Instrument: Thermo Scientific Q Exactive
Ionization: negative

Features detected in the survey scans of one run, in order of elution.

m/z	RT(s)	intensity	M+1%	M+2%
141.071	659	1.8e5	-	-
156.999	659	7.1e4	-	-
521.983	659	4.3e4	-	-
179.038	661	2.2e5	-	-
298.932	662	6.0e4	-	-
442.017	662	3.9e4	-	-
83.001	664	3.8e4	-	-
535.084	664	1.4e5	39	-
156.999	664	7.8e4	-	-
111.020	665	3.5e5	-	-
141.071	665	2.9e5	-	-
116.036	665	2.0e5	-	-
105.017	665	1.2e5	-	-
130.051	665	1.1e5	-	-
124.052	665	8.8e4	-	-
158.082	665	8.3e4	-	-
116.973	665	8.2e4	-	-
127.997	665	8.1e4	-	-
92.035	665	7.6e4	-	-
144.067	665	7.6e4	-	-
83.049	665	5.9e4	-	-
118.051	665	5.5e4	-	-
127.015	665	4.4e4	-	-
172.098	665	4.1e4	-	-
89.051	665	3.6e4	-	-
102.020	665	3.1e4	-	-
179.038	666	2.0e5	-	-
140.963	670	1.8e5	-	-
96.939	670	8.9e4	-	-
156.999	670	7.6e4	-	-
179.038	671	2.0e5	-	-
141.071	672	1.8e5	-	-
156.999	675	8.4e4	-	-
145.042	675	3.3e4	-	-
96.939	676	7.8e4	-	-
112.999	676	3.3e4	-	-
265.057	679	4.3e4	-	-
83.001	679	4.0e4	-	-
105.955	679	3.7e4	-	-
227.101	679	9.9e4	-	-
156.999	679	7.6e4	-	-
97.066	679	5.2e4	-	-
98.974	680	4.8e4	-	-
97.001	681	7.7e4	-	-
140.964	681	1.8e5	-	-
273.134	681	3.4e4	-	-
179.038	683	2.1e5	-	-
156.999	683	8.1e4	-	-
141.071	684	1.8e5	-	-
179.038	690	1.9e5	-	-
98.974	691	4.2e4	-	-
96.939	691	6.5e4	-	-
105.955	691	3.4e4	-	-
141.071	695	1.7e5	-	-
97.000	695	6.8e4	-	-
83.049	695	4.1e4	-	-
115.004	696	4.0e4	-	-
140.964	698	1.8e5	-	-
96.939	698	6.6e4	-	-
105.955	701	3.4e4	-	-
83.049	702	3.9e4	-	-
181.947	703	3.1e4	-	-
156.999	705	7.7e4	-	-
141.071	705	1.8e5	-	-
97.000	705	6.5e4	-	-
140.964	707	1.3e5	-	-
181.135	707	3.5e4	-	-
155.874	708	4.4e4	-	-
105.955	709	3.2e4	-	-
156.999	709	8.5e4	-	-
141.071	710	1.8e5	-	-
98.974	710	3.3e4	-	-
98.974	713	3.2e4	-	-
136.863	713	3.1e4	-	-
140.963	714	1.7e5	-	-
96.939	714	5.8e4	-	-
96.939	715	5.0e4	-	-
115.004	715	3.6e4	-	-
105.955	717	3.3e4	-	-
97.001	717	5.0e4	-	-
156.999	718	8.0e4	-	-
98.974	719	3.2e4	-	-
156.999	720	7.8e4	-	-
83.001	720	4.2e4	-	-
141.071	722	1.6e5	-	-
98.974	723	3.7e4	-	-
179.038	724	2.1e5	-	-
217.108	724	3.3e4	-	-
141.071	729	1.7e5	-	-
98.974	731	3.1e4	-	-
146.966	733	3.0e5	-	-
140.963	733	1.8e5	-	-
156.999	736	9.2e4	-	-
141.071	736	1.7e5	-	-
83.049	739	4.1e4	-	-
96.939	740	5.3e4	-	-
115.004	740	3.4e4	-	-
180.924	741	5.0e4	-	-
233.103	741	4.6e4	-	-
291.145	746	3.6e4	-	-
141.071	748	1.9e5	-	-
277.129	748	5.4e4	-	-
83.049	748	4.6e4	-	-
231.087	749	5.7e4	-	-
83.001	749	4.6e4	-	-
203.093	749	4.0e4	-	-
234.976	749	6.3e4	-	-
159.939	749	4.4e4	-	-
143.916	750	1.4e5	-	-
177.077	751	4.3e4	-	-
99.926	752	2.1e5	-	-
156.999	752	8.0e4	-	-
217.108	752	3.4e4	-	-
140.963	753	2.1e5	-	-
96.939	753	6.5e4	-	-
97.000	755	6.1e4	-	-
141.071	756	1.9e5	-	-
105.955	756	4.3e4	-	-
136.863	756	3.2e4	-	-
282.958	756	1.0e5	-	-
115.004	756	4.8e4	-	-
260.976	757	1.1e5	-	-
141.071	758	2.1e5	-	-
83.049	758	4.0e4	-	-
299.006	758	3.6e4	-	-
217.108	758	3.4e4	-	-
140.963	760	2.1e5	-	-
83.001	760	4.3e4	-	-
223.020	760	1.6e5	-	-
201.026	761	3.6e5	-	-
96.939	761	6.0e4	-	-
246.981	761	5.5e4	-	-
224.804	761	3.7e4	-	-
203.023	762	5.2e4	-	-
140.963	763	2.0e5	5	-
218.006	763	8.8e4	-	-
158.989	764	4.1e4	-	-
141.070	764	1.9e5	-	-
143.991	765	6.2e4	-	-
204.971	765	5.3e4	-	-
161.046	769	1.1e5	-	-
131.035	769	9.2e4	-	-
132.982	769	3.3e4	-	-
173.045	771	1.1e5	-	-
115.004	771	7.2e4	-	-
191.056	772	7.3e4	-	-
105.955	773	3.3e4	-	-
103.004	773	3.5e5	4	-
217.836	773	3.1e4	-	-
96.976	774	9.7e4	-	-
177.040	774	5.3e4	-	-
189.040	774	5.1e4	-	-
203.056	774	4.9e4	-	-
159.066	775	1.8e5	-	-
124.052	775	1.6e5	-	-
158.082	775	1.6e5	-	-
172.098	775	1.2e5	-	-
144.067	775	1.1e5	-	-
269.212	775	9.3e4	-	-
213.150	775	9.0e4	-	-
271.228	775	7.8e4	-	-
297.243	775	6.3e4	-	-
255.197	775	5.2e4	-	-
201.113	775	5.1e4	-	-
98.972	775	4.4e4	-	-
135.051	775	4.3e4	-	-
187.134	775	4.1e4	-	-
239.129	775	3.7e4	-	-
155.108	775	3.6e4	-	-
163.025	776	3.3e4	-	-
175.025	776	5.3e4	-	-
158.082	778	1.8e5	-	-
124.052	778	1.7e5	-	-
144.067	778	1.4e5	-	-
172.098	778	1.3e5	-	-
173.082	778	1.1e5	-	-
130.051	778	8.8e4	-	-
242.176	778	8.5e4	-	-
159.103	778	7.1e4	-	-
127.077	778	5.7e4	-	-
173.118	778	5.3e4	-	-
99.047	778	4.7e4	-	-
162.020	778	3.3e4	-	-
227.129	778	3.3e4	-	-
141.092	778	3.2e4	-	-
140.963	778	1.5e5	-	-
130.061	778	1.2e5	-	-
129.077	778	5.2e4	-	-
171.911	778	4.1e4	-	-
83.001	778	4.1e4	-	-
102.056	779	6.1e4	-	-
196.976	779	5.2e4	-	-
156.999	780	9.9e4	-	-
136.892	780	7.6e4	-	-
118.927	780	3.2e4	-	-
134.895	781	2.1e5	-	-
111.009	781	2.0e5	-	-
173.009	781	3.2e4	-	-
158.939	781	3.0e5	-	-
195.906	781	1.6e5	12	-
